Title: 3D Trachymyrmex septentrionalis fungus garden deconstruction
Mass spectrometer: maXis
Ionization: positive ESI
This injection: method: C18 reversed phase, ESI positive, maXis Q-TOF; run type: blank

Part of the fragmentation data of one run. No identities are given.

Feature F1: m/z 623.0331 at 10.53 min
540.0044[1000]
620.7051[964]
623.0289[952]
558.0170[644]
477.9854[485]
393.9719[307]
300.3318[275]
475.9908[217]
287.9482[200]
455.9874[194]
351.9595[166]
457.9881[152]
395.9616[144]
507.6910[131]
413.9834[124]
541.0132[119]
620.6452[117]
289.9372[114]
333.9402[114]
331.9443[106]
391.9649[105]
539.9363[102]
245.9387[99]
301.2939[94]
167.9921[93]
282.3139[92]
206.9666[88]
97.0688[87]

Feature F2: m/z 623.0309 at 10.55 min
540.0039[1000]
620.7056[915]
623.0314[616]
455.9851[318]
477.9861[314]
475.9928[313]
393.9727[274]
558.0203[240]
621.4182[180]
413.9767[175]
415.9817[165]
620.6468[147]
541.0174[140]
351.9611[138]
311.9447[115]
289.9424[107]
282.3141[95]
274.9285[93]
290.9281[93]
300.3275[90]
333.9451[83]
269.9949[81]
267.9399[77]
331.9418[74]
395.9622[72]
204.9583[71]
330.0224[69]
206.9706[66]

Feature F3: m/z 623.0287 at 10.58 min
540.0042[1000]
620.7034[886]
623.0257[522]
477.9883[447]
455.9887[250]
289.9447[242]
393.9654[238]
558.0195[230]
475.9976[230]
331.9555[185]
415.9678[151]
300.3203[112]
391.9649[108]
329.9602[107]
285.9424[106]
395.9601[99]
204.9738[98]
457.9810[96]
394.9624[93]
351.9626[90]
290.9176[81]
311.9539[78]
541.0131[76]
300.2926[75]
340.3650[72]
413.9678[69]
323.1613[69]
291.9373[67]

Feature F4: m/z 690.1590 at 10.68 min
690.1595[1000]
361.0255[415]
359.0273[376]
360.0261[335]
167.0591[273]
225.0426[249]
431.0883[247]
239.0949[229]
362.0226[222]
241.0937[210]
357.0648[210]
240.0927[210]
358.0659[197]
226.0421[183]
227.0430[178]
287.0063[162]
430.0893[160]
363.0248[148]
301.0593[137]
300.0619[126]
299.0623[121]
356.0736[116]
355.0683[111]
432.0872[104]
168.0573[94]
286.0111[87]
422.9893[83]
344.0073[80]

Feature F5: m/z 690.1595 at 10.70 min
361.0291[1000]
690.1680[726]
167.0529[674]
225.0413[658]
357.0630[633]
362.0264[618]
360.0244[598]
301.0554[530]
239.0985[472]
240.0946[403]
431.0739[402]
169.0518[330]
227.0425[323]
287.0036[317]
241.0919[291]
358.0678[283]
359.0266[259]
224.0669[257]
226.0448[230]
285.0011[213]
223.0900[202]
302.0582[192]
242.0903[187]
363.0214[173]
344.0143[170]
149.0438[167]
355.0676[163]
303.0193[158]

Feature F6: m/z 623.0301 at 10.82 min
620.7043[1000]
540.0042[721]
623.0272[580]
393.9738[311]
477.9897[248]
300.3293[242]
455.9906[217]
475.9938[212]
558.0116[171]
351.9602[143]
457.9795[141]
300.2949[127]
282.3185[110]
413.9832[106]
282.2853[101]
415.9846[93]
329.9609[89]
353.9565[82]
495.0403[78]
365.3918[75]
167.9949[73]
311.9456[70]
284.3339[69]
292.9489[69]
411.9897[69]
621.3152[69]
340.3595[68]
559.0242[67]

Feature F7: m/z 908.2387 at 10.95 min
355.0703[1000]
356.0732[524]
359.0270[521]
299.0615[510]
371.0980[390]
429.0856[265]
223.0632[241]
360.0267[236]
373.0977[228]
430.0878[180]
297.0782[153]
300.0649[149]
303.0250[114]
224.0658[108]
445.1143[102]
281.0493[101]
285.0105[94]
301.0620[94]
357.0675[94]
361.0269[90]
342.0216[84]
358.0603[79]
446.1398[79]
167.0647[76]
372.1031[75]
417.0139[72]
299.0279[71]
305.0184[71]

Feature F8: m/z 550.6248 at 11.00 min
296.3273[1000]
282.3201[400]
357.3976[390]
272.2954[383]
284.3258[345]
356.3827[338]
338.3716[293]
256.3030[276]
188.1983[231]
267.2628[231]
256.2420[228]
298.3213[221]
363.1612[221]
297.3346[217]
341.4024[207]
245.0051[200]
548.6154[190]
170.9818[183]

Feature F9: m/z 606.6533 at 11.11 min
606.6514[1000]
268.2704[184]
590.6655[89]
604.6946[85]
135.9700[83]
323.3298[79]
370.3609[79]
266.2838[74]
312.3259[69]
296.3341[62]
405.2675[62]
284.2922[61]
237.0352[59]
352.3950[58]
354.3734[57]
505.3055[57]
267.2670[53]
321.2130[53]

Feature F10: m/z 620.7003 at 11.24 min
620.7007[1000]
540.0027[371]
475.9912[201]
300.3207[165]
477.9820[164]
558.0134[157]
455.9856[114]
393.9778[111]
541.0070[87]
331.9575[85]
413.9829[82]
415.9422[79]
415.9797[67]
618.6936[65]
310.0238[64]
285.9556[63]
327.3714[61]
306.9573[59]
373.9560[58]
177.1637[57]
603.0242[54]
477.9292[51]
245.9061[50]
334.9193[49]
242.9417[48]
479.0141[47]
248.8991[46]
311.3137[46]

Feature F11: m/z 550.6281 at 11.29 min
550.6229[1000]
356.3935[209]
272.2970[86]
548.6177[85]
300.3280[78]
240.2653[66]
284.3303[64]
242.3001[63]
296.3274[63]
254.2786[60]
296.2675[55]
392.1672[54]
285.3311[53]
445.1871[53]
208.9914[52]
340.3858[48]
267.1373[47]

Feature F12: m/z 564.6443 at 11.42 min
564.6448[1000]
282.2794[634]
310.3102[571]
283.2818[129]
311.3147[113]
327.3344[109]
299.3060[105]
281.2943[94]
309.3268[75]
328.3424[27]
284.3312[22]
300.3099[20]
562.6288[16]

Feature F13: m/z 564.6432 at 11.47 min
564.6442[1000]
310.3099[543]
282.2803[489]
311.3148[115]
283.2831[96]
299.3058[88]
281.2937[82]
327.3380[81]
309.3277[63]
328.3585[19]
562.6240[18]
284.3323[18]
300.3132[17]
284.2825[16]
340.3941[11]

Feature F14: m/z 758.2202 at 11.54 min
299.0596[1000]
359.0281[489]
355.0709[356]
239.0945[301]
167.0553[288]
300.0630[225]
503.1030[183]
281.0531[167]
360.0269[135]
430.0888[130]
341.0203[126]
429.0951[125]
301.0620[122]
415.0401[121]
225.0415[116]
149.0464[110]
344.9749[94]
417.0327[88]
226.0460[80]
240.0951[73]
416.0433[72]
361.0289[69]
285.0124[63]
431.0851[61]
223.0663[59]
504.1055[59]
221.0894[58]
356.0741[57]

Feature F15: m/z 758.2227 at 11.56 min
299.0599[1000]
239.0947[669]
359.0278[597]
167.0564[542]
415.0358[334]
300.0605[300]
225.0444[297]
429.0936[256]
360.0287[233]
301.0576[215]
355.0693[205]
281.0500[168]
503.1048[154]
416.0325[122]
356.0727[121]
344.9754[116]
240.0988[104]
504.1133[97]
147.0662[75]
430.0875[73]
168.0587[73]
361.0248[72]
285.0083[67]
418.9913[66]
226.0366[61]
149.0467[59]
241.0981[58]
373.0759[57]

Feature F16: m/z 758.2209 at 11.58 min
299.0611[1000]
359.0291[489]
167.0556[416]
239.0944[338]
225.0445[277]
300.0608[229]
415.0373[217]
355.0697[207]
360.0269[143]
429.0882[121]
281.0500[120]
301.0627[115]
344.9747[106]
503.1065[99]
361.0261[96]
149.0444[93]
285.0096[91]
240.0961[85]
430.0872[81]
226.0443[64]
416.0346[63]
417.0399[63]
504.1060[58]
223.0634[57]
168.0548[53]
356.0663[51]
431.0804[51]
373.0765[46]

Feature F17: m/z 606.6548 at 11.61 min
606.6550[1000]
604.6777[182]
328.3636[93]
265.2487[65]
297.3013[62]
270.3065[61]
353.3888[60]
324.3454[52]
282.3146[50]

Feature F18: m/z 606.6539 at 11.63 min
606.6578[1000]
296.3280[180]
328.3530[117]
482.9820[83]
340.3530[74]
194.1288[72]
204.0698[65]
195.0750[63]
358.3967[63]
267.2704[63]
604.4103[58]
129.0981[56]
124.0455[53]
295.2843[50]
310.3471[50]
352.3826[48]
603.4365[48]
239.1030[47]
273.1797[46]
282.3064[46]
284.3365[40]
329.3253[39]

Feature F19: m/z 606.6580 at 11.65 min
606.6535[1000]
267.2748[89]
284.2959[80]
323.3281[77]
328.3289[73]
328.3550[73]
604.6671[73]
109.1027[68]
340.3865[64]
354.3656[57]
296.3425[48]
267.1189[47]
370.3659[45]
298.3107[43]
294.3316[42]
268.2995[41]
310.3039[41]

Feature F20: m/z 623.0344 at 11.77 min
620.7108[1000]
623.0371[668]
540.0021[617]
477.9904[540]
300.3224[511]
558.0167[327]
353.9595[313]
126.0043[213]
282.3158[198]
455.9836[191]
290.9320[181]
438.9857[145]
475.9980[143]
541.0075[143]
620.6493[140]
147.9895[138]
114.1283[129]
621.3818[126]
301.3353[114]
415.9637[111]
267.9387[109]
455.9179[109]
493.4025[99]
284.3199[95]
287.9479[95]
332.0210[94]
393.9832[94]
227.9885[92]

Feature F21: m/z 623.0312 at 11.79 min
620.7032[1000]
623.0361[552]
300.3237[473]
540.0147[379]
477.9861[308]
413.9778[241]
621.4103[234]
558.0234[226]
289.9384[196]
309.9459[194]
300.2893[188]
349.9592[188]
301.3218[180]
457.9902[175]
435.9922[161]
478.9837[159]
455.9833[143]
393.9719[125]
289.9636[124]
333.9581[119]
479.9807[116]
290.0055[114]
620.4559[114]
416.9529[112]
310.9385[108]
181.9459[104]
293.2870[103]
426.4865[100]

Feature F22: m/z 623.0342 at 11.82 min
620.7111[1000]
540.0203[791]
300.3204[554]
477.9849[400]
455.9818[333]
558.0156[316]
349.9726[237]
413.9759[237]
301.3292[213]
475.9972[211]
537.6164[197]
393.9733[192]
621.4291[190]
300.2950[178]
289.9332[171]
384.4201[170]
415.9886[159]
327.3373[147]
351.9571[146]
356.3936[125]
125.9904[115]
186.9657[110]
277.1809[106]
206.9349[103]
339.3406[103]
604.6278[103]
99.1145[99]
113.0960[99]

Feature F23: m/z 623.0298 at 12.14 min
623.0330[1000]
540.0056[697]
477.9915[541]
620.7066[440]
558.0119[291]
393.9725[191]
475.9921[185]
413.9813[149]
455.9825[142]
415.9695[121]
457.9792[117]
353.9523[85]
331.9519[76]
300.3266[75]
351.9633[75]
287.9426[73]
269.9366[68]
411.9839[66]
300.2910[65]
204.9726[64]
478.9803[64]
395.9678[63]
541.0206[63]
333.9462[57]
391.9704[57]
289.9453[54]
282.2762[54]
349.9601[52]

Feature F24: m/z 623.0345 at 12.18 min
623.0328[1000]
540.0043[982]
477.9893[449]
393.9689[323]
558.0110[305]
475.9932[262]
455.9845[238]
413.9787[184]
415.9725[182]
620.7061[172]
331.9534[160]
457.9846[141]
541.0082[105]
269.9341[98]
351.9601[88]
248.9813[77]
395.9719[72]
290.9256[71]
333.9504[70]
247.9339[68]
373.9617[64]
289.9384[59]
353.9560[55]
478.9797[55]
329.9636[53]
371.9745[53]
352.9472[43]
354.9466[43]

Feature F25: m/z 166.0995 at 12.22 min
124.0880[1000]
148.0872[466]
125.0823[409]
123.0928[213]
109.0791[151]
107.0615[135]
149.1153[119]
147.0942[113]
95.0633[97]
164.1176[84]
149.0789[73]
97.0740[71]
133.0699[65]
120.0641[60]
139.0860[53]

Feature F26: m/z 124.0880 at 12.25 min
124.0871[1000]
107.0634[221]
106.0666[108]
121.0951[42]
108.0581[33]

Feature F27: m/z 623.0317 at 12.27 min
623.0318[1000]
540.0054[730]
477.9900[333]
558.0176[319]
455.9849[203]
393.9669[188]
415.9704[169]
475.9936[159]
413.9759[144]
331.9558[133]
351.9594[109]
291.9342[87]
289.9492[75]
311.9497[58]
287.9477[56]
226.9567[53]
333.9543[53]
158.9654[48]
541.0172[46]
457.9752[44]
559.0139[42]
476.9990[41]
248.9798[40]
327.9626[40]
329.9655[39]
353.9628[39]
478.9949[39]
125.9952[38]

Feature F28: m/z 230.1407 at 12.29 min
230.1403[1000]
124.0885[501]
148.0869[423]
149.0836[261]
107.0623[247]
172.0878[178]
189.1129[168]
190.1149[74]
173.0932[67]
125.0936[46]
213.1094[38]
111.0592[37]
132.0622[34]
151.0784[32]
131.0601[31]
105.0589[29]
145.0753[28]
184.1041[27]
108.0732[23]
162.0991[22]
121.0379[21]
150.0787[21]
147.0811[21]
109.0771[20]
228.1232[20]

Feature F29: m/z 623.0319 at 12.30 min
623.0290[1000]
540.0071[940]
477.9866[431]
558.0173[308]
475.9936[258]
393.9696[209]
455.9853[159]
415.9687[138]
541.0054[107]
413.9774[107]
226.9486[106]
351.9630[85]
331.9538[82]
289.9471[77]
478.9872[59]
292.9208[53]
457.9917[51]
216.9222[48]
158.9644[46]
287.9493[46]
414.9702[45]
291.9423[45]
329.9607[45]
311.9465[42]
270.9820[38]

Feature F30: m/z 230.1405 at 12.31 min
230.1385[1000]
124.0883[659]
107.0630[303]
149.0840[256]
148.0887[214]
189.1121[175]
125.0929[129]
172.0898[117]
190.1162[51]
188.1131[51]
214.1171[30]
123.0531[27]
118.9653[27]
147.0780[26]
155.9819[25]
228.1090[25]

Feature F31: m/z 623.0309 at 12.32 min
540.0070[1000]
623.0344[937]
477.9901[424]
558.0180[374]
455.9861[262]
393.9694[251]
475.9966[248]
413.9780[147]
415.9721[137]
331.9533[136]
351.9574[108]
541.0125[104]
287.9467[94]
289.9483[83]
457.9851[78]
478.9889[71]
226.9501[67]
353.9564[56]
269.9371[56]
395.9678[55]
290.9260[55]
559.0224[53]
291.9338[53]
329.9608[52]
309.9530[44]
216.9220[43]
204.9746[42]
311.9492[40]

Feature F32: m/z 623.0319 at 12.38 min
540.0059[1000]
623.0331[933]
477.9882[405]
558.0161[311]
393.9692[305]
455.9862[252]
475.9933[224]
415.9727[199]
413.9770[147]
331.9521[122]
351.9578[105]
289.9428[98]
541.0104[88]
457.9840[75]
353.9561[68]
269.9374[65]
329.9574[63]
290.9275[57]
333.9532[52]
287.9489[52]
291.9416[51]
559.0198[49]
478.9896[49]
373.9669[47]
311.9460[45]
395.9668[42]
267.9378[36]
391.9757[36]

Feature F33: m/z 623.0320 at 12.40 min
540.0074[1000]
623.0326[908]
477.9897[418]
558.0176[374]
475.9950[297]
393.9712[251]
455.9879[220]
413.9763[149]
415.9705[140]
541.0107[135]
331.9559[107]
457.9849[88]
353.9566[75]
289.9426[61]
351.9622[61]
352.9445[54]
329.9547[49]
333.9486[47]
125.9939[46]
292.9254[46]
269.9381[43]
559.0206[43]
391.9762[42]
309.9570[41]
478.9933[39]
311.9460[38]
354.9399[38]
395.9695[38]

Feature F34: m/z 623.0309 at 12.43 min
540.0067[1000]
623.0333[985]
477.9898[429]
558.0176[352]
455.9899[272]
393.9688[272]
475.9937[255]
413.9769[191]
331.9550[146]
415.9719[135]
541.0080[119]
351.9611[110]
289.9436[91]
333.9505[62]
457.9860[58]
353.9559[56]
291.9391[54]
478.9841[49]
269.9381[49]
373.9647[48]
287.9464[47]
395.9645[47]
352.9448[45]
559.0189[44]
245.9388[38]
290.9270[38]
349.9616[37]
329.9576[34]

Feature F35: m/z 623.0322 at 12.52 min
540.0065[1000]
623.0325[842]
477.9891[415]
558.0169[358]
393.9710[256]
475.9934[249]
455.9886[202]
415.9729[154]
413.9778[140]
331.9529[108]
351.9602[101]
541.0088[101]
289.9442[78]
457.9836[74]
287.9467[63]
353.9568[59]
269.9381[53]
478.9854[49]
291.9417[48]
329.9589[46]
395.9673[44]
352.9454[41]
559.0204[40]
373.9623[38]
333.9484[38]
247.9324[37]
125.9915[36]
311.9493[36]

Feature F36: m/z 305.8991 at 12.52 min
226.8932[1000]
190.8777[220]
224.9020[215]
225.8924[136]
217.8808[134]
236.8717[130]
215.9039[126]
202.8712[122]
221.9180[111]
201.8627[106]
252.8883[105]
172.8587[100]
219.8731[88]
196.9512[78]
133.9900[77]
244.9034[77]
232.0324[73]
188.9009[72]
244.8667[72]
224.8744[71]
282.8893[71]
152.8704[70]
129.9772[67]
185.0516[67]
228.8925[67]
170.8666[66]
179.0918[62]
231.8920[62]

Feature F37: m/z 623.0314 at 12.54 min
623.0313[1000]
540.0052[943]
477.9885[382]
558.0161[296]
475.9935[214]
393.9694[203]
455.9848[174]
413.9763[142]
415.9710[136]
331.9525[111]
541.0089[110]
351.9588[82]
289.9415[68]
457.9820[63]
559.0176[43]
395.9676[43]
287.9471[41]
478.9870[40]
353.9564[39]
291.9374[38]
333.9495[37]

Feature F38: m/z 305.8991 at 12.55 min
226.8925[1000]
172.8636[205]
254.8912[150]
208.8798[135]
224.8990[130]
264.8752[101]
170.8719[87]
202.8747[86]
239.8927[83]
180.8936[77]
178.9764[73]
173.8560[72]
216.0374[72]
302.8465[69]
191.8743[68]
198.8937[68]
136.9517[67]
205.9798[67]
258.8641[67]
153.0082[66]
161.0432[66]
262.9172[66]
189.8856[65]
151.9837[62]
215.9208[62]
213.8835[61]
176.9796[61]
244.9078[56]

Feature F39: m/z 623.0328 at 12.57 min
540.0048[1000]
623.0313[969]
477.9897[375]
558.0173[312]
475.9929[213]
393.9694[202]
455.9872[193]
413.9756[152]
415.9738[121]
541.0071[120]
331.9542[104]
351.9607[73]
457.9825[64]
289.9456[52]
353.9548[45]
287.9475[45]
291.9372[44]
478.9857[42]
559.0160[41]
269.9359[41]
373.9640[40]

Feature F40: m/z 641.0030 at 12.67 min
602.0204[1000]
641.0037[434]
622.0250[325]
603.0175[279]
601.9662[196]
250.9449[172]
504.7561[164]
582.0143[164]
524.7157[151]
447.6921[146]
557.1048[141]
500.8021[139]
535.7568[139]
461.2495[133]
619.9606[133]
255.9434[131]
476.0007[127]
515.7130[121]
495.3807[117]
320.8380[115]
571.1763[115]
597.9737[115]
604.0223[115]
567.2479[113]
507.4492[111]
623.0460[111]
564.3945[109]

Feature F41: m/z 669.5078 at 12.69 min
622.0309[1000]
623.0356[168]
602.0258[162]
621.9753[98]
540.0018[80]
624.0305[45]
582.0288[42]
485.2683[41]
455.9957[40]
250.9314[40]
624.0761[40]
546.4408[39]
564.6677[39]
621.8942[38]
534.2108[36]
457.9895[35]
375.7657[34]
227.9962[33]
109.0284[33]
580.9141[33]
501.0252[32]
535.6603[32]
536.3470[31]
544.1261[31]
602.0830[31]
569.6567[30]
352.8217[29]
630.6480[29]

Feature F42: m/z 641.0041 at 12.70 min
602.0218[1000]
603.0286[259]
622.0269[233]
516.2031[122]
232.9183[113]
539.9989[108]
604.0251[96]
637.9677[96]
525.7786[90]
214.9109[88]
266.9126[84]
539.9730[80]
314.8747[76]
166.0066[75]
532.2936[69]
600.3420[69]
224.9376[68]
577.8361[68]
517.6580[65]
492.6789[63]
518.8668[63]
467.1141[61]
477.3440[61]
350.9299[60]
393.9593[60]
196.0347[58]
349.8990[58]
524.7192[57]

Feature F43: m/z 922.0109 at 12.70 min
922.0160[1000]
622.0274[203]
705.9988[99]
602.0407[81]
539.4529[80]
96.0812[79]
623.0302[71]
708.7224[67]
833.5103[66]
471.1561[65]
224.9296[64]
622.9727[64]
664.6357[64]
773.0463[63]
258.9155[62]
287.8872[59]
481.6912[59]
825.0359[58]
780.0095[53]
163.1514[52]
421.7711[52]
651.4166[52]
430.9485[51]
178.9709[50]

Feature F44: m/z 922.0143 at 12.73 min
922.0134[1000]
622.0222[115]
247.9190[60]
497.9036[59]
853.9054[59]
788.1474[57]
705.9885[55]
760.8651[53]
523.7986[50]
150.9383[47]
718.8165[46]
705.9164[45]
135.0036[45]
726.1054[42]
789.9631[42]
541.3630[41]
687.3509[41]
528.2693[40]
698.0068[40]
178.9874[39]
196.1812[38]

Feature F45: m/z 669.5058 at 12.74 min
622.0280[1000]
623.0339[193]
602.0223[153]
641.0093[147]
648.9742[93]
478.0020[64]
603.0189[55]
602.2708[54]
560.1666[51]
245.9404[50]
495.9715[48]
283.0197[46]
590.8448[44]
622.9934[43]
629.6584[42]
596.6974[41]
582.0181[41]
542.0099[39]
563.3789[39]
623.9984[38]
248.8940[37]
624.7305[34]
590.8146[34]
515.8311[33]
641.9912[33]

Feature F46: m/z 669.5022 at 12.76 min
622.0289[1000]
602.0222[344]
540.0073[144]
623.0443[136]
641.0035[69]
638.9620[52]
657.9723[52]
567.1763[50]
327.9903[47]
622.2369[46]
499.0434[43]
622.2698[43]
239.1067[41]
181.0154[40]
587.8942[40]
648.4794[40]
296.9070[39]
582.0407[38]
624.0385[38]
471.1917[38]
622.1576[38]
623.6096[38]
478.1769[36]
541.0242[36]
488.4931[35]
242.9151[33]
439.9116[33]
667.8274[32]

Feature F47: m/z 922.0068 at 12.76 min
922.0113[1000]
622.0223[198]
705.9826[102]
623.0533[94]
554.2855[79]
727.0564[73]
592.3876[66]
552.7926[62]
526.3259[59]
713.9698[59]
644.0369[56]
278.8623[54]
504.7061[54]
623.0096[52]
302.0380[49]
295.9859[48]
704.1236[48]
561.4127[47]
681.8207[47]
677.9775[47]
697.9470[47]
464.8550[46]

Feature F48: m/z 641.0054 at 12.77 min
602.0225[1000]
641.0126[175]
603.0276[125]
622.0204[98]
540.0161[77]
604.0371[62]
518.0257[57]
562.0259[52]
582.0488[51]
194.9455[50]
569.3879[45]
582.0184[45]
288.9952[43]
300.8493[43]
488.7948[43]
568.3799[42]
434.8582[42]
300.9815[41]
483.7813[38]
542.0176[37]
155.9791[36]
250.0875[36]
528.6642[36]
471.1771[36]
478.7761[35]
575.0172[35]
506.6777[34]
519.9633[34]

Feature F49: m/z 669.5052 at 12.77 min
622.0298[1000]
602.0219[418]
540.0118[175]
603.0177[123]
623.0374[105]
582.0067[73]
641.0000[68]
543.3043[63]
477.9892[58]
511.0686[56]
554.8307[56]
541.0126[53]
622.3320[51]
171.0396[50]
491.9921[50]
250.9360[49]
503.3056[46]
549.7444[46]
453.2387[43]
269.9361[43]
486.0548[43]
633.0192[43]
346.8036[40]
456.2473[40]
549.6371[40]
621.9393[40]
561.3801[39]
579.2002[38]

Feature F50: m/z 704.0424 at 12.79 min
644.0115[1000]
602.0185[243]
622.0337[110]
582.0095[102]
645.0372[86]
644.9982[79]
538.0042[68]
395.8745[58]
250.9357[55]
623.0526[55]
155.0194[54]
163.0281[51]
359.0436[51]
601.9629[50]
614.6678[48]
553.1357[46]
603.0358[45]
643.9017[45]
435.8342[45]
393.9673[42]
435.1401[42]
429.7702[41]
664.6104[41]
268.9534[40]
289.9253[40]
411.9973[39]
467.6638[39]
480.7267[39]

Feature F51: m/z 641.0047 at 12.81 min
602.0215[1000]
603.0264[219]
641.0040[92]
540.0061[91]
455.9859[77]
518.0013[69]
622.0292[59]
582.0119[51]
362.8778[46]
523.7413[44]
370.9246[41]
126.9945[34]
477.9818[33]
280.9597[32]
436.0400[31]
502.7407[29]
480.7513[29]
561.6983[29]
582.7914[29]
506.6801[28]
540.7086[26]
595.7203[26]
388.9131[26]
